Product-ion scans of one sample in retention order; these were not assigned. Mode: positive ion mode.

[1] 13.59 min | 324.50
85.0294 11
112.8971 6
163.1489 8
171.1105 6
240.2326 100
241.2357 19
277.2155 7
283.1736 8
293.2177 8
294.2072 7
305.1075 6
311.2254 6
318.2792 11
319.2800 6

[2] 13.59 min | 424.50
135.0805 28
179.1059 90
223.1326 100
287.2198 28
353.2443 31
377.2101 27
401.1588 28
402.2522 30
405.1879 27
412.2934 40
414.2966 85
415.1653 33
415.2952 55
421.1816 27

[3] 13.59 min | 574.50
217.0108 25
355.2570 23
357.2776 100
358.2809 30
359.1231 26
464.1744 38
529.2058 36
553.3081 23
557.2562 24
560.2976 23
561.2925 23
564.2945 30
565.2317 70
566.2290 35

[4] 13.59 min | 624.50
355.0641 66
397.0754 87
415.3198 33
581.2315 30
599.2476 73
600.2514 41
601.2570 37
603.1827 50
607.2824 73
610.1779 100
611.1784 82
612.1771 35
617.2498 63
618.2654 34

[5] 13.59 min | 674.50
429.0895 29
637.2065 51
651.3416 68
652.3408 31
656.3602 23
657.2272 44
657.3382 32
659.2914 21
660.3782 39
661.3181 42
663.3900 33
665.3315 100
666.3273 27
667.2563 21

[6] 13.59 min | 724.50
675.3079 100
676.2950 44
704.3915 67
705.3479 76
706.4265 55
710.3581 52
712.4153 47
713.3217 92
714.3937 57
715.3027 78
717.3182 45
719.3853 91
721.4025 60
722.3533 47

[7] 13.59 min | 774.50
70.0655 45
120.0807 100
129.1028 64
159.0905 88
683.8694 45
754.4020 50
758.2513 49
758.3813 73
759.2298 50
761.4060 44
762.3895 57
763.3959 92
763.8947 51
765.3884 68

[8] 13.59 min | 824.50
86.0958 55
120.0783 78
129.1009 70
159.0908 70
523.4650 63
549.4756 82
551.5056 64
577.5132 100
762.9009 48
763.3992 76
805.4044 60
814.4274 53
821.7462 63
822.7433 55

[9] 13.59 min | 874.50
86.0948 54
120.0788 100
129.0997 65
159.0902 71
416.2119 51
763.3995 64
851.8486 59
853.0308 49
853.4591 58
854.2698 55
855.4355 80
857.7163 66
861.7993 60
872.8211 59

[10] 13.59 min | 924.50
120.0812 36
366.1394 28
907.9980 32
908.1057 61
909.1201 26
909.3299 100
909.4886 31
910.4763 33
910.6670 38
911.9987 29
914.4813 27
914.5906 26
915.9773 27
921.4965 30

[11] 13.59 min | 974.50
120.0791 33
204.0860 35
366.1409 47
416.2145 49
657.2373 42
702.3353 31
969.0873 40
970.2422 39
970.5078 100
970.6714 99
971.1672 34
971.3654 51
971.9882 74
972.2005 31

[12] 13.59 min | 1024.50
366.1409 60
657.2352 81
1004.6021 42
1005.1595 100
1005.3739 62
1006.0562 69
1006.5295 42
1006.6328 89
1006.7773 75
1007.6136 48
1008.2200 89
1008.9141 49
1009.5129 44
1010.5151 44

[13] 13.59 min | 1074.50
204.0836 28
366.1364 52
657.2216 62
1052.3125 23
1055.9218 23
1056.2336 100
1056.4001 28
1056.5710 76
1056.8973 63
1057.2400 38
1066.1144 27
1069.5303 27
1071.3203 27
1072.5487 28

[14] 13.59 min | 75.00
51.0202 5
53.0014 15
53.0381 4
55.0537 8
58.8698 5
59.0487 100
60.0502 9
61.0273 22
69.0437 10

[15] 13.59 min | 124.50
58.0651 85
59.0488 72
59.0734 36
65.0378 45
70.0636 19
72.0797 43
73.0644 37
77.0387 23
91.0534 26
93.0590 31
108.0808 18
118.0852 100
121.0381 49
122.0934 33

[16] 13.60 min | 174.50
73.0650 42
107.0874 26
115.0556 45
117.0581 29
129.0697 42
131.0814 38
133.0654 34
133.1007 31
135.0418 47
149.0205 100
158.1022 31
158.1568 36
163.0371 39
170.0943 38

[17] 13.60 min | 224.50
55.0544 31
67.0544 40
69.0697 17
81.0699 40
83.0861 25
95.0851 80
109.1011 41
133.1016 26
147.1158 17
151.1476 18
175.1479 100
193.1593 70
205.1573 28
211.1702 49

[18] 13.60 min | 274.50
121.0275 5
149.0225 100
150.0256 12
161.0982 4
173.0510 5
201.0450 56
202.0479 8
205.0854 8
250.1754 6
251.1808 5
256.3031 5
260.2235 4
266.1508 24
270.2764 4

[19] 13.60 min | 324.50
85.0272 12
112.8941 11
133.0958 8
162.0528 7
240.2308 100
241.2333 23
257.1887 7
265.1972 7
271.1885 7
281.2131 7
295.2243 7
305.1420 7
316.2456 7
318.2738 15

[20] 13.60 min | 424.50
179.1052 69
185.1219 28
221.0855 32
223.1339 61
339.2681 36
403.1882 30
407.2133 45
409.2024 64
412.2990 45
414.3024 100
415.3141 42
417.2540 33
418.2516 28
422.2589 31

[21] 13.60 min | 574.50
217.0143 35
357.2729 100
358.2778 34
359.1267 32
452.1403 34
511.1946 27
533.3152 33
554.3430 28
555.2966 41
559.2948 29
562.2681 29
563.2692 37
565.2263 82
571.2688 48

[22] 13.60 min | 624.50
355.0682 66
397.0770 74
415.3209 40
581.2424 37
599.2470 71
603.1857 40
607.2822 67
609.3026 27
610.1757 100
611.1863 58
612.1868 36
613.1790 26
615.2722 26
617.2640 70

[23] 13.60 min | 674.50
355.0728 23
366.1392 50
429.0864 20
637.2109 38
651.3446 80
652.3525 34
657.2350 100
658.2527 32
659.2562 32
660.4172 26
663.3472 22
665.3375 72
669.3395 39
671.2191 19

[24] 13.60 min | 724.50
562.2979 40
675.3080 100
676.3041 47
701.2397 64
701.3632 48
702.3470 49
703.1801 48
704.4061 75
705.3423 96
710.3444 66
712.3474 42
715.2975 59
716.3000 51
721.3497 49

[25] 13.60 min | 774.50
70.0652 57
86.0955 67
120.0796 100
129.0999 60
159.0922 87
754.3395 46
757.3641 56
758.2245 51
762.0549 51
762.3792 83
762.8958 51
763.3923 51
770.4517 50
771.3854 82

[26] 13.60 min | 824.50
86.0941 63
120.0803 100
129.1010 58
159.0899 88
763.3953 64
803.2928 59
804.3061 42
804.4552 81
805.4388 59
805.6236 47
811.1187 56
811.7367 56
812.3872 43
819.2906 39

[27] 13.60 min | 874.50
86.0944 59
120.0790 100
129.1006 66
159.0906 83
763.3892 53
853.0506 49
853.1600 60
854.3267 54
854.9435 50
855.5006 66
857.4131 57
857.5756 58
864.4700 50
869.5176 54

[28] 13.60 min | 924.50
120.0815 37
129.1021 32
906.8711 35
907.5165 39
908.0032 36
908.0713 43
908.1613 54
908.9788 33
909.3733 100
909.5054 39
910.7861 51
911.4287 39
912.4568 35
922.9617 36

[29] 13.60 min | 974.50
204.0872 43
416.2138 71
657.2271 53
969.0732 39
969.2094 71
969.8123 43
970.1775 47
970.5790 100
970.7480 70
971.2206 44
971.4842 39
971.9686 71
972.0591 46
972.1800 51

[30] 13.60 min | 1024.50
366.1343 64
657.2306 67
1005.1877 100
1005.2971 70
1005.4183 60
1006.3936 47
1006.7150 96
1006.8542 61
1007.6981 53
1008.0090 69
1008.2401 64
1009.5677 53
1011.1394 46
1012.8741 47

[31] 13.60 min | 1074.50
204.0857 44
366.1407 80
657.2366 83
1052.1132 33
1055.9237 63
1056.2449 84
1056.5775 100
1056.9066 55
1057.2604 49
1064.5597 38
1066.5983 30
1068.5516 38
1068.8792 38
1069.5708 38

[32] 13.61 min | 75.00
51.0240 9
52.9990 15
55.0538 5
59.0476 100
61.0263 16
63.9977 5
65.0377 7
69.0452 6
70.0611 9

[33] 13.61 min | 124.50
58.0653 55
59.0490 34
59.0716 16
65.0382 24
70.0639 13
72.0808 11
73.0630 21
81.0686 14
93.0561 13
108.0759 16
118.0863 100
121.0237 13
122.0386 15
122.0976 16

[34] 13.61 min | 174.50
59.0490 28
77.0383 27
89.0590 26
91.0540 27
93.0662 35
119.0865 37
130.0639 32
133.1007 39
135.1080 32
149.0245 100
149.1165 39
159.0874 37
163.0371 38
170.0982 44

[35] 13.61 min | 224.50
55.0534 31
67.0530 39
81.0686 37
83.0844 24
95.0841 75
109.0997 39
119.0840 21
133.1014 30
147.1167 22
149.0224 21
175.1478 100
193.1582 61
205.1597 20
211.1685 42

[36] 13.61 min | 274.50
149.0233 100
150.0255 13
173.0488 7
201.0453 53
202.0498 11
205.0854 7
250.1768 9
251.1790 6
260.2296 4
266.1523 24
267.1562 7

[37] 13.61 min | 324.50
85.0275 12
112.8945 7
199.1670 9
240.2316 100
241.2339 13
271.1907 6
275.2003 7
283.1853 9
295.2340 8
301.2004 7
311.1108 6
315.1377 6
318.2775 9
319.2781 5

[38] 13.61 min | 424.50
135.0802 50
149.0243 48
179.1074 79
185.1181 39
223.1334 96
295.1003 45
341.0163 35
409.1702 41
411.2196 71
412.3069 100
413.1666 65
414.2961 90
415.1858 43
415.3111 63

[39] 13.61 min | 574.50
357.2798 100
358.2856 27
359.1187 24
464.1847 24
512.1970 31
529.2079 31
533.3038 30
551.2665 24
557.2614 29
559.2991 33
564.2883 25
565.2298 52
569.3062 43
571.2894 30

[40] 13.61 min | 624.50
355.0717 72
397.0798 62
415.3177 42
599.2509 72
601.2789 35
603.1804 44
607.2893 81
608.2897 34
610.1830 100
611.1872 54
612.1887 38
615.2855 32
617.2614 60
621.2394 31

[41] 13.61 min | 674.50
299.1344 35
429.0831 40
637.2047 77
651.3541 72
656.3830 53
657.2454 58
661.3726 66
662.2573 39
665.3368 100
666.3475 58
667.3503 44
669.2131 35
669.3319 44
671.3600 49

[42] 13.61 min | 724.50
120.0801 56
675.2939 80
702.3467 94
704.3096 61
705.3168 58
706.3849 70
707.3515 75
709.3752 66
710.3419 80
712.3456 72
715.3246 100
716.3276 61
719.3804 76
722.3771 57

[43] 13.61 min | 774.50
86.0950 50
120.0787 98
129.1003 78
159.0884 100
523.4679 52
684.3723 55
752.2714 55
759.2128 54
763.4022 89
764.6678 81
766.4082 62
766.6784 84
768.6142 64
771.6353 51

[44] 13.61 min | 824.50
86.0950 60
120.0784 100
129.1018 71
159.0900 85
762.8913 57
783.4227 44
801.4098 44
803.3046 49
804.2809 46
804.4418 54
805.3350 46
807.4147 48
808.4266 46
812.8773 45

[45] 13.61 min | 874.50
86.0946 68
120.0804 100
129.0995 88
159.0898 94
416.2127 69
852.7938 74
853.0920 61
853.4236 68
854.9434 70
855.4538 62
855.7356 69
857.4645 78
859.4730 60
870.4579 67

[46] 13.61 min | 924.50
120.0814 72
129.1015 57
657.2346 75
906.6254 71
906.8394 65
907.6546 69
908.1384 89
909.2642 100
909.4051 81
909.5474 97
910.6844 69
910.8098 62
911.9741 66
913.5109 70

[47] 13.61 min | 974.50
366.1398 67
416.2126 78
657.2383 63
969.4002 44
969.9234 47
970.2794 60
970.5374 100
970.7430 63
971.3954 47
971.5706 70
971.8817 63
971.9959 76
972.0908 71
972.7823 48

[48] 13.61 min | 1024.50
366.1384 70
657.2274 48
1004.9964 43
1005.1617 50
1005.2850 72
1005.4082 49
1006.0247 58
1006.7254 100
1006.8543 54
1008.0652 42
1008.1484 50
1008.3049 47
1009.1711 44
1009.7833 49

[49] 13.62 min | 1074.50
204.0867 46
366.1367 85
657.2291 93
1051.4247 46
1055.8966 37
1056.2509 90
1056.5800 100
1056.9109 46
1060.6376 36
1062.2975 36
1065.5243 46
1068.5306 39
1069.8938 54
1072.6631 35

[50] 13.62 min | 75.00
53.0022 10
53.0407 10
57.0635 15
59.0501 100
61.0294 15
65.0387 10
69.0455 14
72.0812 10
73.0666 6

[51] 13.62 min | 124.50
55.0546 21
58.0658 60
59.0486 87
59.0724 49
65.0375 72
72.0807 33
73.0635 41
77.0387 38
89.0580 19
91.0540 47
109.0068 25
118.0853 100
121.0318 27
122.0954 56

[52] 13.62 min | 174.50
77.0388 53
105.0715 51
107.0498 49
117.0723 51
121.1042 50
133.1008 74
135.0431 100
135.1127 53
141.9577 64
149.0213 97
152.1410 82
158.0928 54
163.1130 49
170.0974 59

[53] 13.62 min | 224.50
55.0532 36
67.0534 47
69.0685 25
81.0683 50
83.0845 34
95.0840 87
109.0997 55
119.0849 28
133.1008 40
149.0216 27
175.1477 100
193.1580 64
205.1580 27
211.1696 46

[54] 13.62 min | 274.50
121.0286 7
149.0226 100
150.0268 11
173.0499 6
201.0455 48
202.0489 7
205.0865 7
223.1342 5
250.1752 9
266.1487 22
267.1466 5

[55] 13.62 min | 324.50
85.0268 17
121.0973 14
134.0612 8
162.0552 16
163.1465 8
240.2324 100
241.2314 22
271.1852 8
277.2175 11
295.2282 15
317.2389 13
318.2859 22
320.2917 14
321.2913 8

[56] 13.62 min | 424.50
112.8963 33
135.0793 39
179.1080 62
185.1185 35
223.1359 100
243.1733 37
295.1025 50
369.1253 39
405.2817 42
409.3008 48
412.3049 92
413.1751 42
414.3121 45
416.2495 37

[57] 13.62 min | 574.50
315.0488 25
341.1144 26
357.2759 100
359.1204 23
452.1430 37
464.1856 30
529.1994 32
557.2522 38
558.3376 23
561.2229 20
565.2368 43
566.2251 32
569.2981 37
571.2784 41

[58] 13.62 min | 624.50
221.0840 17
355.0682 45
357.0703 21
397.0765 51
415.3186 26
599.2469 50
603.1843 43
607.2874 63
608.2913 24
610.1820 100
611.1891 45
612.1843 39
617.2577 52
618.2586 20

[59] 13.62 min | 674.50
204.0850 37
274.0912 30
366.1353 33
429.0893 40
637.1996 72
651.3370 99
652.3634 50
654.3692 39
657.2435 100
658.2309 38
658.3081 49
660.3126 43
665.3298 81
666.3357 46

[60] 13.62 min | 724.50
120.0785 59
675.3029 82
703.3148 51
704.2177 52
705.3301 74
706.3661 90
707.3421 58
709.3771 59
711.4016 60
712.3451 96
713.3519 58
715.3192 100
719.3437 97
721.3597 67

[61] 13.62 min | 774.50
86.0946 70
120.0802 100
129.0998 55
159.0911 86
455.2822 53
753.3759 45
754.8644 44
760.4175 61
762.9025 47
763.4139 52
763.7322 51
764.4106 56
765.3828 53
769.3506 60

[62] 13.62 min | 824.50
70.0645 46
86.0965 51
120.0800 100
129.1021 54
136.0738 39
159.0914 85
684.3663 40
762.8970 53
763.4045 50
804.2911 41
804.3622 41
805.3495 57
815.7408 41
822.4354 40

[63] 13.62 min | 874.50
86.0952 59
120.0796 100
129.1019 75
159.0917 82
762.9053 50
851.9991 67
852.4152 62
853.0971 56
854.2945 61
854.4139 75
855.1775 69
855.5366 92
856.7488 52
860.4706 58

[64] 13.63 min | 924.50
120.0809 40
129.1020 36
366.1375 50
863.9859 37
908.1231 100
909.2811 52
909.4436 68
909.5583 53
910.5675 57
910.6862 81
911.4770 41
911.9590 40
913.3110 49
917.4832 38

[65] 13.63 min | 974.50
366.1377 48
416.2112 75
657.2281 65
965.9106 41
969.0618 42
969.1717 39
970.0549 39
970.4337 100
970.5430 48
970.6619 78
970.9613 39
971.9319 87
972.0682 97
972.2087 55

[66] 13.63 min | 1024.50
366.1385 31
657.2312 30
1003.9076 29
1005.0901 24
1005.1829 40
1005.3039 32
1006.6489 100
1006.8220 42
1007.1602 25
1007.4862 22
1008.0574 26
1008.1588 22
1009.6151 32
1012.3685 23

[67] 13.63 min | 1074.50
204.0881 50
366.1377 69
657.2457 100
1046.0970 49
1051.3932 57
1053.5746 32
1054.4746 32
1055.9188 65
1056.2483 79
1056.5879 78
1056.8960 52
1057.2609 33
1070.6069 32

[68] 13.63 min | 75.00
53.0017 26
53.0387 7
54.0379 6
55.0548 4
56.0510 6
57.0499 6
59.0491 100
60.0513 9
61.0398 24
67.0549 5
69.0452 24
70.0641 5
72.0816 7
73.0635 13

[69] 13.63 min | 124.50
58.0658 41
59.0495 62
59.0730 23
65.0386 30
72.0802 15
73.0650 24
77.0405 20
79.0559 16
93.0321 14
110.0602 17
114.0918 22
118.0870 100
121.0300 14
122.0922 17

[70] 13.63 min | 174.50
73.0643 35
93.0638 28
105.0671 44
112.8946 27
131.0865 24
133.0652 33
135.0457 32
141.0679 25
149.0215 100
150.0260 31
151.1014 30
163.0388 49
163.1183 30
169.0796 46

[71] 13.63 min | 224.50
55.0543 38
67.0545 42
81.0692 44
83.0844 24
95.0848 70
109.1004 43
119.0847 19
133.0997 30
149.0223 21
175.1470 100
176.1508 21
193.1569 65
205.1590 29
211.1674 46

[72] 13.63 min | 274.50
149.0209 100
150.0250 12
173.0499 5
201.0450 64
202.0482 10
205.0844 6
250.1759 8
251.1807 7
256.3014 5
266.1497 25
267.1526 4

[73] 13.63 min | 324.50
85.0277 20
112.8951 9
133.0873 11
134.0598 14
155.1063 9
162.0565 17
240.2332 100
241.2363 20
271.1960 13
277.2167 10
283.1814 14
293.1935 10
318.2852 9
320.2959 21

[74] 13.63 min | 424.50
149.0208 38
179.1053 46
185.1169 31
223.1303 64
402.2645 38
405.2435 30
409.1894 31
411.2082 39
412.3062 43
413.1797 35
413.2891 36
414.2959 100
419.2348 29
421.2647 29

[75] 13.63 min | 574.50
279.0922 62
357.2792 100
359.1284 61
452.1458 44
529.2065 74
553.2881 43
556.3491 50
557.2691 67
559.2951 65
563.2616 54
565.2365 93
569.2820 54
571.3025 44
572.2988 42

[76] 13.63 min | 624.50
355.0678 65
356.0675 26
397.0835 38
415.3211 24
599.2498 47
600.2579 31
603.1841 47
607.2844 54
610.1772 100
611.1925 42
612.1807 48
613.3183 25
617.2537 41
618.2730 26

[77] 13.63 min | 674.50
341.0206 27
366.1438 27
637.2158 31
651.3441 92
652.3481 47
657.2315 100
658.2406 74
659.2560 47
660.4250 24
661.2997 23
663.3434 33
665.3378 62
666.3306 40
672.2354 28

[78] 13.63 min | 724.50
675.3078 91
701.3482 63
702.1303 65
704.1763 65
704.3918 69
706.3889 81
708.3779 63
710.3497 63
711.3652 79
713.3625 93
715.3547 70
716.2847 54
717.3434 100
719.4097 52

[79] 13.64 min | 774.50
86.0968 54
120.0803 92
129.1032 77
159.0918 100
743.4247 60
758.2348 76
758.4030 61
759.3970 71
760.2249 58
762.9090 68
763.4000 94
766.4536 71
767.5198 52
769.3951 58

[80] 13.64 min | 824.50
70.0643 56
86.0949 81
120.0795 100
129.1006 75
159.0890 92
689.2986 46
696.3535 52
762.8915 67
763.4005 60
784.4545 68
803.2996 66
805.4255 44
806.4339 53
815.4321 55

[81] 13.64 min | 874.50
86.0942 66
120.0800 94
129.1010 67
159.0906 84
846.4455 57
851.7399 60
851.8587 57
852.9683 57
853.0989 75
853.1811 62
854.4320 100
855.1150 61
855.4557 67
861.4794 62

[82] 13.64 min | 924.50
120.0793 38
657.2208 46
906.7378 58
908.0526 100
908.9261 31
909.2815 46
909.4349 41
909.9614 49
910.5436 44
910.6831 50
910.8702 35
912.1714 41
913.4750 38
921.8047 39

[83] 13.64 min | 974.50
366.1348 79
416.2151 70
657.2305 66
967.5580 50
969.0098 50
969.2095 48
970.4987 93
970.5868 64
970.7952 69
971.0564 47
971.5074 59
971.9532 60
972.0793 100
972.2988 46

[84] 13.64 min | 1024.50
366.1382 59
657.2357 47
1005.2587 100
1005.3865 53
1005.5542 38
1006.5516 59
1006.7155 80
1006.8104 72
1007.5408 44
1008.0734 47
1008.2584 47
1009.6824 64
1011.1177 40
1012.5325 41

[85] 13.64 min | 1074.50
366.1383 100
657.2424 74
1051.6401 46
1055.9156 55
1056.2407 93
1056.5796 92
1056.9114 82
1057.5945 62
1059.6301 51
1063.1344 42
1065.1893 42
1069.5668 57

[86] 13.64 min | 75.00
53.0024 23
53.0369 6
54.0360 5
55.0535 10
59.0478 100
60.0480 11
60.0785 4
61.0264 4
69.0433 13
70.0641 4
72.0808 6

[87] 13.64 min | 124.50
58.0653 61
59.0486 44
59.0744 19
65.0396 30
72.0803 34
73.0652 31
93.0311 17
93.0673 16
108.0832 19
109.0109 27
109.0792 23
118.0878 100
121.0289 27
122.0977 18

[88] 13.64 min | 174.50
73.0639 37
81.0697 33
117.0688 27
133.0980 37
135.0422 31
149.0210 100
149.1169 27
159.0614 38
161.0924 27
162.1105 43
163.0380 43
163.0738 37
170.0893 31
171.0980 28

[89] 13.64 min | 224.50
55.0546 40
67.0549 49
81.0703 51
83.0850 25
95.0859 89
109.1010 42
119.0862 21
133.1007 32
149.0228 20
175.1476 100
176.1481 22
193.1573 66
205.1576 24
211.1687 48

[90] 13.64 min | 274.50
121.0296 5
149.0237 100
150.0281 7
173.0520 8
201.0470 68
202.0502 10
205.0890 6
250.1783 8
251.1843 4
266.1535 21
267.1548 4

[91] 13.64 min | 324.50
85.0291 16
112.8963 9
133.0955 9
135.1175 7
162.0562 11
240.2339 100
241.2363 24
277.2181 8
283.1776 12
294.2437 7
309.2091 8
313.2340 8
318.2827 14
320.2990 16

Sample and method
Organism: Homo sapiens
Mass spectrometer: TripleTOF 5600+
Method: SWATH positive mode
Material: serum
Clinical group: NASH with hepatocellular carcinoma
Project: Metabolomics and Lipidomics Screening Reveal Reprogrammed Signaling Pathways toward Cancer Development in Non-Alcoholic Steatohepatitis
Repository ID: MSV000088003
